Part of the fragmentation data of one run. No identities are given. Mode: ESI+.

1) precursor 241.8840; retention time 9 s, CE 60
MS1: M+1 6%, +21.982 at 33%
[51.941,6%] [55.935,59%] [72.938,100%] [90.948,14%] [91.094,8%] [116.974,7%] [145.972,9%]

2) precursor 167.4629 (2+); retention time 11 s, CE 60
[53.940,21%] [55.935,63%] [67.936,25%] [72.938,73%] [80.946,18%] [90.904,100%] [90.948,29%] [102.949,22%] [107.906,11%] [113.964,19%] [116.966,72%] [120.467,23%] [126.956,19%] [128.951,18%] [131.974,29%] [142.982,11%] [144.966,20%] [149.941,40%]

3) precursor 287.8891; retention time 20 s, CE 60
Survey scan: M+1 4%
[68.889,19%] [70.099,21%] [72.938,38%] [77.023,23%] [91.022,21%] [226.894,100%]

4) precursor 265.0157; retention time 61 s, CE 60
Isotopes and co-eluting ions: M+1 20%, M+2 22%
[86.993,6%] [105.004,8%] [116.989,9%] [134.999,90%] [136.000,4%] [136.996,5%] [144.984,6%] [153.010,51%] [162.994,90%] [163.995,5%] [164.991,7%] [172.978,4%] [190.989,49%] [192.986,4%] [200.973,10%] [218.984,100%] [219.985,6%] [242.000,3%]

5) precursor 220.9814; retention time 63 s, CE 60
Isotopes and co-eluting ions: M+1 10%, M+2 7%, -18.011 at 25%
[86.993,2%] [118.986,15%] [134.999,2%] [136.000,3%] [136.997,99%] [146.981,7%] [155.007,47%] [162.993,5%] [164.992,93%] [192.987,38%] [202.971,7%] [220.982,100%]

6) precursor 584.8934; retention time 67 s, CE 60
[51.655,82%] [59.477,84%] [59.865,71%] [63.441,78%] [74.405,83%] [99.596,90%] [104.913,92%] [117.219,81%] [274.494,89%] [313.329,90%] [330.152,100%]

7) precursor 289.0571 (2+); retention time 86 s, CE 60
[57.034,15%] [61.029,16%] [69.034,45%] [70.066,57%] [72.938,26%] [81.034,21%] [84.082,21%] [85.029,100%] [90.948,25%] [97.029,59%] [127.039,19%] [132.958,61%] [144.959,20%] [150.969,22%] [174.969,44%] [186.969,18%] [234.990,23%] [277.001,16%]

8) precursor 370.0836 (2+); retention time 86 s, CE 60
[61.029,23%] [69.034,42%] [72.938,19%] [81.034,22%] [85.029,100%] [90.948,17%] [97.029,28%] [127.039,17%] [132.959,74%] [144.958,23%] [150.969,18%] [174.969,36%] [186.969,27%] [198.969,22%] [216.980,16%] [234.990,15%] [277.001,42%] [337.021,15%]

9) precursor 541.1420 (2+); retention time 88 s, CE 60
[81.034,14%] [85.029,100%] [90.949,16%] [97.029,29%] [127.039,17%] [132.958,82%] [144.959,33%] [145.050,18%] [150.969,21%] [158.975,17%] [162.969,11%] [174.969,46%] [186.969,35%] [198.969,33%] [216.980,13%] [234.991,18%] [277.001,32%] [337.022,33%]

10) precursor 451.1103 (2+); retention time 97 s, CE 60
[69.034,56%] [70.066,18%] [72.938,17%] [81.034,21%] [85.029,100%] [90.948,19%] [92.305,52%] [97.029,17%] [132.959,70%] [144.958,26%] [158.974,18%] [174.968,15%] [186.970,20%] [198.968,15%] [234.989,14%] [277.001,28%] [379.034,18%] [432.829,15%]

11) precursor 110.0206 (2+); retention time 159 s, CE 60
[55.935,3%] [72.938,19%] [77.999,6%] [87.005,100%] [87.506,6%] [88.005,6%] [90.948,11%] [96.010,22%] [97.010,6%] [98.513,6%] [113.964,74%] [115.964,4%] [131.975,33%]

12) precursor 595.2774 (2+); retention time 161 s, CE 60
[84.045,66%] [84.082,19%] [85.065,24%] [92.071,19%] [94.066,32%] [95.050,22%] [96.045,29%] [98.061,57%] [110.060,19%] [121.065,34%] [122.060,35%] [126.055,38%] [138.055,28%] [139.075,19%] [139.087,32%] [140.071,25%] [199.108,100%] [217.118,44%]

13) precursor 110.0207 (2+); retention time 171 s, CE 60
[55.935,2%] [72.938,17%] [77.999,4%] [87.005,100%] [87.507,3%] [88.005,3%] [90.948,11%] [96.010,26%] [97.010,3%] [98.513,4%] [113.964,75%] [131.975,32%]

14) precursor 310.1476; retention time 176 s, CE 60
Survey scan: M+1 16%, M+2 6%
[55.055,11%] [58.996,66%] [59.050,3%] [70.066,3%] [84.081,4%] [86.991,18%] [100.022,100%] [105.001,20%] [120.081,3%] [146.027,37%] [210.133,2%] [310.148,23%]

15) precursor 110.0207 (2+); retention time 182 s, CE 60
[55.935,3%] [72.938,25%] [77.999,4%] [87.005,100%] [87.507,5%] [88.005,3%] [90.948,14%] [96.010,22%] [98.513,6%] [113.964,90%] [114.967,2%] [115.965,2%] [131.974,34%]

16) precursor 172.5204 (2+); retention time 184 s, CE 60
[55.935,25%] [68.943,24%] [71.930,100%] [72.938,95%] [89.941,54%] [90.904,26%] [90.948,23%] [92.050,39%] [107.951,68%] [109.969,25%] [113.964,44%] [116.050,16%] [125.961,50%] [130.967,47%] [131.975,26%] [148.040,62%] [148.977,90%] [162.056,20%]

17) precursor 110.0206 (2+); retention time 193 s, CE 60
[55.935,3%] [72.938,23%] [77.999,4%] [87.005,100%] [87.506,6%] [90.948,12%] [96.010,25%] [97.010,3%] [98.513,6%] [113.964,86%] [131.975,34%]

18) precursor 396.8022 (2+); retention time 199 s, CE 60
[67.055,2%] [69.071,18%] [72.082,3%] [79.055,13%] [92.302,2%] [96.081,24%] [97.065,2%] [113.108,7%] [114.092,100%] [115.095,5%] [209.165,7%]

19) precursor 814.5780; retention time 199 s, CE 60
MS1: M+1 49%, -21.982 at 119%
[62.960,2%] [70.066,4%] [158.998,2%] [249.835,2%] [519.508,3%] [520.673,3%] [533.680,3%] [583.354,2%] [814.578,100%]

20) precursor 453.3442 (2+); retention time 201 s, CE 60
[69.071,18%] [79.055,11%] [96.081,27%] [97.066,2%] [113.108,9%] [114.092,100%] [115.095,4%] [209.165,11%] [226.192,4%] [227.175,3%] [228.160,5%] [322.249,4%] [341.243,3%] [435.334,2%] [565.444,2%] [566.429,3%]

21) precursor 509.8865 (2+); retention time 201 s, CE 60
[79.055,10%] [96.081,26%] [113.108,10%] [114.092,100%] [115.095,3%] [209.165,12%] [226.192,4%] [227.176,4%] [228.160,7%] [322.249,3%] [339.276,2%] [341.244,3%] [435.333,3%] [548.420,2%] [565.444,3%] [566.432,2%] [678.529,4%]

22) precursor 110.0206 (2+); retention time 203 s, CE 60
[55.935,3%] [66.492,2%] [72.938,23%] [78.000,3%] [87.005,100%] [87.506,5%] [88.005,4%] [90.948,11%] [96.010,28%] [97.010,6%] [98.513,7%] [112.967,2%] [113.964,83%] [115.965,5%] [131.974,31%]

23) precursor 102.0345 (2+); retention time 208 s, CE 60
[56.050,3%] [56.966,100%] [58.066,31%] [58.505,4%] [60.045,12%] [61.041,25%] [67.511,23%] [74.061,6%] [74.097,5%] [76.516,24%] [79.019,15%] [84.045,2%] [88.024,20%]

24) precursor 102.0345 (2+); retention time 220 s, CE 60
[56.050,3%] [56.966,100%] [58.066,32%] [58.506,4%] [60.045,14%] [61.041,33%] [67.511,25%] [70.014,3%] [74.061,5%] [74.097,6%] [76.516,21%] [79.019,22%] [85.521,3%] [88.024,24%] [92.305,3%]

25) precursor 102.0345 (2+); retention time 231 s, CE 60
[56.050,3%] [56.966,100%] [58.066,29%] [60.045,16%] [61.041,44%] [61.049,6%] [67.511,25%] [74.061,6%] [74.097,4%] [76.516,20%] [79.019,14%] [88.024,18%]

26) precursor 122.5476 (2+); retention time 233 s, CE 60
[56.966,100%] [58.505,7%] [67.055,3%] [67.511,27%] [70.013,5%] [76.516,21%] [79.019,56%] [79.055,7%] [81.071,5%] [85.521,3%] [88.024,53%] [90.527,8%] [95.050,9%] [97.029,4%] [99.532,5%] [105.034,3%] [105.070,5%] [107.074,8%]

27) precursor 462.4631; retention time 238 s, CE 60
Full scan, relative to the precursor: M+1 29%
[57.071,8%] [85.102,2%] [116.144,17%] [200.238,100%]

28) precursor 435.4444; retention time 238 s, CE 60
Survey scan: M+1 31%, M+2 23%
[57.071,8%] [91.055,3%] [105.034,2%] [116.144,21%] [200.238,100%]

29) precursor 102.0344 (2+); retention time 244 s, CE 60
[56.050,6%] [56.966,100%] [58.066,43%] [58.505,5%] [60.045,35%] [61.041,66%] [67.511,20%] [74.061,11%] [74.097,7%] [76.516,24%] [79.019,20%] [85.029,2%] [85.521,5%] [87.069,2%] [88.024,20%] [92.302,2%] [92.308,2%] [99.532,2%]

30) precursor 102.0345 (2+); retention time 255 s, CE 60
[56.050,6%] [56.966,100%] [57.071,3%] [58.066,41%] [58.506,7%] [60.045,29%] [61.041,64%] [61.049,12%] [67.511,21%] [74.061,8%] [74.097,7%] [76.516,21%] [79.019,17%] [88.024,21%]

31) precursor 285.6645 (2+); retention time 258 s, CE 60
[55.055,36%] [56.966,100%] [67.055,69%] [69.071,13%] [72.938,11%] [79.055,69%] [81.071,58%] [91.055,54%] [92.306,19%] [93.071,20%] [95.086,43%] [105.070,35%] [107.086,15%] [131.085,17%] [147.117,11%] [215.120,11%] [224.126,12%] [233.130,30%]

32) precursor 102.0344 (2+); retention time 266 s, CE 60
[56.050,5%] [56.966,100%] [57.071,2%] [58.066,50%] [58.506,5%] [60.045,36%] [61.041,64%] [61.049,13%] [67.511,28%] [74.061,10%] [74.097,10%] [76.516,24%] [79.019,22%] [85.029,2%] [88.024,23%]

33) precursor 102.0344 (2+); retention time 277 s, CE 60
[56.050,4%] [56.966,100%] [58.066,50%] [58.505,2%] [60.045,43%] [61.041,69%] [61.049,15%] [67.511,19%] [74.061,9%] [74.097,8%] [76.516,26%] [79.019,21%] [85.521,2%] [88.024,24%] [99.532,2%]

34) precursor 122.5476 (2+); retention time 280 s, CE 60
[56.966,100%] [58.505,8%] [67.511,29%] [70.013,5%] [76.516,21%] [79.019,47%] [79.055,4%] [81.071,2%] [88.024,48%] [90.527,8%] [95.050,6%] [97.029,4%] [99.532,5%] [105.034,3%] [105.070,4%] [107.074,6%]

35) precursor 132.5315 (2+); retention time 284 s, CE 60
[59.931,9%] [88.005,16%] [88.507,8%] [89.003,100%] [90.001,6%] [97.010,12%] [97.512,6%] [98.008,95%] [98.509,8%] [99.006,6%] [100.511,36%] [107.013,9%] [109.516,10%] [115.964,16%] [117.960,82%] [118.968,27%] [119.958,6%] [135.970,26%]

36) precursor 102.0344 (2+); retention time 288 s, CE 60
[56.966,100%] [57.071,3%] [58.066,55%] [58.505,2%] [60.045,36%] [61.041,55%] [61.049,8%] [67.511,20%] [74.061,9%] [74.097,8%] [76.516,19%] [79.018,14%] [85.029,2%] [88.024,27%]

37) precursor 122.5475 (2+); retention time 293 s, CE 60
[56.966,100%] [58.505,7%] [67.511,25%] [70.013,6%] [76.516,19%] [79.019,61%] [79.055,4%] [79.521,2%] [81.071,3%] [88.024,60%] [88.526,2%] [90.527,8%] [95.050,6%] [97.029,5%] [99.532,8%] [105.034,3%] [105.071,4%] [107.074,7%]

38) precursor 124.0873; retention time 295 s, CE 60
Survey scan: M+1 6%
[52.896,18%] [60.959,34%] [80.050,35%] [96.045,55%] [124.087,100%]

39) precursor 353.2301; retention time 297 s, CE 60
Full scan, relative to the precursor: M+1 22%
[55.055,6%] [59.050,4%] [67.055,7%] [81.071,7%] [97.924,4%] [105.071,9%] [153.854,4%] [158.960,5%] [176.966,6%] [206.008,6%] [353.230,100%]

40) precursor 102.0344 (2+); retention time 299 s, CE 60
[56.050,5%] [56.966,100%] [58.066,66%] [60.045,38%] [61.041,66%] [61.049,13%] [67.511,19%] [74.061,10%] [74.097,14%] [76.516,19%] [79.019,21%] [84.082,2%] [85.029,2%] [88.024,18%]

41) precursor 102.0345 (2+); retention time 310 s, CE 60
[56.050,5%] [56.966,100%] [58.066,57%] [58.505,2%] [59.061,3%] [60.045,41%] [61.041,58%] [61.049,12%] [67.511,25%] [74.061,8%] [74.097,11%] [76.516,26%] [79.019,15%] [88.024,24%] [99.532,2%]

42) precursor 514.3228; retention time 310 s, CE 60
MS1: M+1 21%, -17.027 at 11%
[57.034,46%] [59.050,100%] [70.066,4%] [74.930,5%] [87.045,86%] [279.177,5%] [432.841,6%]

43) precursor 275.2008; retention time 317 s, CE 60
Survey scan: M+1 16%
[55.055,61%] [67.055,81%] [79.055,84%] [81.071,72%] [85.065,31%] [91.055,100%] [93.071,84%] [95.086,63%] [105.070,96%] [107.086,42%] [119.086,68%] [121.101,28%] [131.086,19%] [133.102,53%] [135.117,36%] [147.117,31%] [159.117,26%] [275.200,64%]

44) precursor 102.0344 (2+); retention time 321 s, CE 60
[56.050,3%] [56.966,100%] [58.066,62%] [58.506,3%] [60.045,45%] [61.041,65%] [61.049,14%] [67.511,28%] [74.061,9%] [74.097,12%] [76.516,27%] [79.019,23%] [85.029,3%] [88.024,22%] [97.029,2%] [99.532,2%]

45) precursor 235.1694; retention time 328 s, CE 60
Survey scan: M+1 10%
[57.071,98%] [58.998,7%] [67.055,8%] [81.071,15%] [91.055,12%] [105.070,14%] [128.142,7%] [179.108,15%] [186.910,8%] [212.085,10%] [235.168,100%]

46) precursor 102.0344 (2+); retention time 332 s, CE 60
[56.050,5%] [56.966,100%] [57.071,2%] [58.066,72%] [58.505,4%] [59.061,4%] [60.045,41%] [61.041,56%] [61.049,14%] [67.511,20%] [74.061,8%] [74.097,10%] [76.516,21%] [79.019,15%] [85.521,2%] [88.024,19%] [92.302,5%] [92.308,2%]

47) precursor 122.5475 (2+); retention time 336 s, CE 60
[56.966,100%] [58.505,7%] [67.511,27%] [70.013,7%] [76.516,23%] [79.019,60%] [79.055,4%] [79.520,3%] [85.521,2%] [88.024,57%] [88.526,3%] [90.527,8%] [95.050,5%] [97.029,4%] [99.532,7%] [105.034,2%] [105.070,3%] [107.073,6%]

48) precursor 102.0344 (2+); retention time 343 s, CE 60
[56.050,4%] [56.966,100%] [57.071,2%] [58.066,80%] [58.506,6%] [60.045,47%] [61.041,68%] [61.049,16%] [67.511,19%] [72.082,2%] [74.061,8%] [74.097,14%] [76.516,27%] [79.019,13%] [85.522,3%] [88.024,23%] [92.304,4%] [97.029,4%]

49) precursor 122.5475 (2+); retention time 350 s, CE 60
[56.966,100%] [58.505,6%] [67.511,26%] [70.013,5%] [76.516,21%] [79.019,55%] [79.055,4%] [79.520,3%] [81.071,3%] [88.024,56%] [88.526,2%] [90.527,8%] [95.050,6%] [97.029,5%] [99.532,8%] [105.034,3%] [105.070,5%] [107.074,6%]

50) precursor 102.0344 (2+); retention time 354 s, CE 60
[56.050,3%] [56.966,100%] [57.071,2%] [58.066,90%] [58.506,6%] [60.045,47%] [61.041,65%] [61.049,14%] [67.511,30%] [72.082,3%] [74.061,9%] [74.097,15%] [76.516,19%] [79.019,17%] [84.082,2%] [85.029,2%] [88.024,23%] [92.305,3%]

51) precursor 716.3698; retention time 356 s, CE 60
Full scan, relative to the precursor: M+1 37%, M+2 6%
[52.054,6%] [52.961,6%] [59.050,78%] [59.964,7%] [80.074,7%] [87.045,100%] [127.848,10%] [163.092,7%] [209.102,8%] [340.043,8%]

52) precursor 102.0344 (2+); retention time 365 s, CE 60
[56.050,3%] [56.966,100%] [58.066,84%] [58.506,7%] [60.045,51%] [61.041,66%] [61.049,15%] [67.511,25%] [74.061,7%] [74.097,15%] [76.516,24%] [79.019,17%] [84.081,3%] [88.024,22%] [92.303,8%]

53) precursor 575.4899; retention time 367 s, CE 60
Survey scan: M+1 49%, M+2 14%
[57.071,3%] [97.118,2%] [116.144,14%] [142.013,2%] [157.027,2%] [177.169,2%] [200.237,100%] [450.042,3%] [517.469,3%]

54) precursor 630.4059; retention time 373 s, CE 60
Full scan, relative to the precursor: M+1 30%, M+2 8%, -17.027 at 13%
[57.034,46%] [59.050,100%] [60.088,4%] [87.045,74%]

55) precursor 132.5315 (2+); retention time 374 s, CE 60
[59.931,11%] [88.005,14%] [88.507,7%] [89.003,94%] [90.001,6%] [97.010,13%] [97.512,7%] [98.008,100%] [98.509,6%] [99.006,6%] [100.511,35%] [107.013,9%] [109.516,12%] [115.965,14%] [117.960,77%] [118.968,26%] [119.957,5%] [135.970,25%]

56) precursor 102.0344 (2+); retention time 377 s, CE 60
[56.050,3%] [56.966,92%] [57.071,3%] [58.066,100%] [60.045,56%] [61.041,60%] [61.049,14%] [67.511,23%] [72.082,3%] [74.061,11%] [74.097,18%] [76.516,19%] [79.019,17%] [84.082,3%] [85.029,3%] [88.024,20%] [92.306,8%] [123.458,2%]

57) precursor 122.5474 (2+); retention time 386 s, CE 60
[56.966,100%] [58.505,6%] [67.511,29%] [70.013,6%] [76.516,21%] [79.019,60%] [79.055,5%] [79.521,2%] [88.024,55%] [88.526,2%] [90.527,9%] [95.050,6%] [97.029,4%] [99.532,7%] [105.034,3%] [105.070,4%] [107.073,7%]

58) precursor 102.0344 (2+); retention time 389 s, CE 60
[56.050,2%] [56.966,93%] [57.071,2%] [58.066,100%] [58.505,2%] [60.045,53%] [61.041,64%] [61.049,16%] [67.511,20%] [72.082,3%] [74.061,10%] [74.097,16%] [76.516,17%] [79.019,16%] [87.069,2%] [88.024,19%] [92.303,2%]

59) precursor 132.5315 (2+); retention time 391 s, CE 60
[59.931,8%] [88.005,18%] [89.003,94%] [89.504,7%] [90.001,6%] [97.010,16%] [97.512,7%] [98.008,100%] [98.509,7%] [99.006,6%] [100.511,38%] [107.013,10%] [109.516,10%] [115.964,15%] [117.960,80%] [118.968,25%] [135.970,24%] [140.976,6%]

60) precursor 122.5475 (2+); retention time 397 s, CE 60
[56.966,100%] [58.505,6%] [67.511,28%] [70.013,6%] [76.516,19%] [79.019,55%] [79.055,4%] [79.521,3%] [88.024,55%] [88.526,2%] [90.526,9%] [95.050,5%] [97.029,4%] [99.532,8%] [105.070,4%] [107.073,6%]

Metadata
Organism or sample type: Rattus norvegicus
Instrument: Thermo Q Exactive Orbitrap
Sample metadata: health: healthy control; treatment: normal saline (control); material: feces; chromatography: Reversed phase; ACQUITY UPLC HSS T3 (100 x 2.1mm, 1.8um); duration: 2 weeks; concentration: 0.90%
Data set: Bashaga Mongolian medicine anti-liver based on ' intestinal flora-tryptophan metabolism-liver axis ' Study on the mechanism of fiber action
